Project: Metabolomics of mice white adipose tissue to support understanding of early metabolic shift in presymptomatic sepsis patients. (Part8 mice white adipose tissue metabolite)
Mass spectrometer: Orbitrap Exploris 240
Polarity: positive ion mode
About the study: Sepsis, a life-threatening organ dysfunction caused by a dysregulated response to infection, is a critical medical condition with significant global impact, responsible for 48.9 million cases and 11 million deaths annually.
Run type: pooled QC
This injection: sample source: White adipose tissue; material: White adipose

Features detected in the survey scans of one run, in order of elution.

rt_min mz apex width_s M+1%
6.91 696.440 5.7e5 3 -
6.91 702.620 5.6e5 5 -
6.91 690.060 4.1e5 4 -
6.91 680.850 3.1e5 5 -
6.91 680.726 2.9e5 4 -
6.91 689.965 2.1e5 3 -
6.92 173.081 8.7e5 3 -
6.92 548.647 7.9e5 3 77
6.92 313.155 6.9e5 3 -
6.92 267.168 6.2e5 3 -
6.92 234.134 5.6e5 3 -
6.92 726.041 3.3e5 3 -
6.92 548.328 3.2e5 5 -
6.92 128.107 2.0e5 7 -
6.94 667.151 2.6e5 7 -
6.94 738.409 1.7e5 5 -
6.95 379.249 9.4e5 3 -
6.95 733.419 7.5e5 3 -
6.95 662.857 6.1e5 3 85
6.95 498.804 5.9e5 5 50
6.95 408.251 3.7e5 3 -
6.95 370.736 3.2e5 3 -
6.95 511.310 2.5e5 4 -
6.95 87.044 2.3e5 7 -
6.95 201.112 1.6e5 3 -
6.96 227.175 4.2e5 3 -
6.96 539.645 4.0e5 3 -
6.96 115.075 3.5e5 8 -
6.96 294.179 3.5e5 3 -
6.96 272.197 3.3e5 3 -
6.97 626.596 9.4e5 4 -
6.97 626.345 6.9e5 3 101
6.97 279.170 5.4e5 3 -
6.97 834.790 5.1e5 3 112
6.97 453.344 3.7e5 3 -
6.97 627.097 3.4e5 3 -
6.97 533.323 3.4e5 3 -
6.98 401.262 9.3e5 3 -
6.98 536.338 5.9e5 3 -
6.98 231.135 3.7e5 4 -
6.98 415.292 3.1e5 3 -
6.98 194.118 2.1e5 20 -
6.98 281.196 1.9e5 5 -
6.98 74.060 1.7e5 25 -
6.98 304.176 1.4e5 19 -
6.99 767.394 5.3e5 3 -
6.99 828.767 4.8e5 3 -
6.99 767.549 4.6e5 3 -
6.99 831.594 3.9e5 3 -
6.99 831.178 3.6e5 3 129
6.99 906.828 2.6e5 3 -
6.99 903.836 2.0e5 4 -
6.99 826.438 2.0e5 3 -
6.99 112.039 1.7e5 40 -
6.99 213.160 1.7e5 3 -
6.99 158.096 8.8e4 18 -
7.00 827.267 9.4e5 3 -
7.00 826.603 9.2e5 3 -
7.00 902.291 9.1e5 3 -
7.00 535.804 8.5e5 2 58
7.00 902.383 8.4e5 3 -
7.00 708.732 8.0e5 3 62
7.00 763.786 7.1e5 3 20
7.00 901.656 6.7e5 3 -
7.00 299.110 6.3e5 3 -
7.00 708.661 5.7e5 3 120
7.00 763.021 5.4e5 3 -
7.00 765.095 5.3e5 3 -
7.00 826.520 5.1e5 3 -
7.00 767.471 4.7e5 3 -
7.00 764.938 4.4e5 3 -
7.00 765.171 4.3e5 3 -
7.00 831.345 4.2e5 3 -
7.00 902.473 4.2e5 3 -
7.00 709.302 4.1e5 3 -
7.00 828.600 4.1e5 3 -
7.00 767.705 3.8e5 3 -
7.00 828.685 3.7e5 3 -
7.00 555.336 3.7e5 3 -
7.00 765.018 3.6e5 3 -
7.00 366.237 3.6e5 3 -
7.00 767.318 3.6e5 3 -
7.00 827.434 3.3e5 3 -
7.00 831.095 2.7e5 3 176
7.00 901.567 2.6e5 3 72
7.00 828.934 2.6e5 3 -
7.00 828.516 2.3e5 4 146
7.00 767.855 2.1e5 3 -
7.00 72.081 1.2e5 20 -
7.00 833.011 1.2e5 3 -
7.00 179.064 1.2e5 18 -
7.00 136.062 1.1e5 17 -
7.01 227.212 5.7e5 3 -
7.01 219.123 4.6e5 2 -
7.01 417.250 4.3e5 2 -
7.01 277.128 4.1e5 3 -
7.01 907.104 3.1e5 3 -
7.01 589.324 3.1e5 3 -
7.01 577.349 2.6e5 3 54
7.01 195.099 2.5e5 3 -
